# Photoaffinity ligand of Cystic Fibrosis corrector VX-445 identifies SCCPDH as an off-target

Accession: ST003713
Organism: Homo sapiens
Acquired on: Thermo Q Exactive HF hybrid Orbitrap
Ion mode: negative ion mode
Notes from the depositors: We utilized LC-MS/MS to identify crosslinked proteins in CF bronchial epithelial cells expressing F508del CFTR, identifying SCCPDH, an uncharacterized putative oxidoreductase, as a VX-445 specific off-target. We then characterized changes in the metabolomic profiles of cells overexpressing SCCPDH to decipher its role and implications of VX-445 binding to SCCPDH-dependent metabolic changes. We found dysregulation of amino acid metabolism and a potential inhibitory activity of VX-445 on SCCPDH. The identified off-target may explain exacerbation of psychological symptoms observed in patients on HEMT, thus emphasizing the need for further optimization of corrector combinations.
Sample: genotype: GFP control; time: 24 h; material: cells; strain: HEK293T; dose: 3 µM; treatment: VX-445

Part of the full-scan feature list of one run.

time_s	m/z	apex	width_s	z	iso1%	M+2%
503	387.115	2.8e4	10	-	-	-
506	88.040	1.4e5	3	1	4	-
506	236.023	8.9e4	6	-	-	-
507	116.928	1.2e5	1	-	-	-
507	135.029	6.6e4	2	-	-	-
507	88.040	1.4e5	1	-	-	-
507	78.959	1.2e5	2	-	-	-
507	506.095	2.9e4	6	-	-	-
508	96.969	1.1e5	1	-	-	-
508	122.984	5.5e4	10	-	-	-
508	229.012	2.6e4	3	-	-	-
508	411.131	3.5e4	6	-	-	-
509	146.045	8.5e4	4	-	-	-
509	189.051	1.7e5	1	-	-	-
509	174.955	1.2e5	10	-	-	-
510	135.029	7.2e4	7	-	-	-
511	145.061	3.2e4	3	-	-	-
511	116.928	1.4e5	6	-	-	-
511	191.019	1.5e5	2	-	-	-
511	106.040	6.7e4	2	-	-	-
511	211.006	2.7e4	4	-	-	-
512	399.995	2.3e4	3	-	-	-
512	138.984	8.8e4	23	-	-	-
512	659.057	2.2e4	3	-	-	-
512	196.894	1.5e5	1	-	-	-
513	280.036	1.4e5	9	-	-	-
513	378.013	6.8e4	8	-	-	-
513	421.006	6.4e4	4	1	8	-
513	497.972	3.2e4	4	-	-	-
513	757.034	2.6e4	4	-	-	-
513	595.949	3.7e4	12	-	-	-
513	855.012	2.9e4	5	-	-	-
513	158.925	8.2e4	2	-	-	-
513	444.033	2.9e4	8	-	-	-
514	475.990	1.6e5	9	-	-	-
514	889.882	2.7e4	8	-	-	-
514	829.902	2.3e4	4	-	-	-
515	158.925	1.6e5	1	-	-	-
515	573.967	1.4e5	8	-	-	-
515	791.905	3.5e4	9	-	-	-
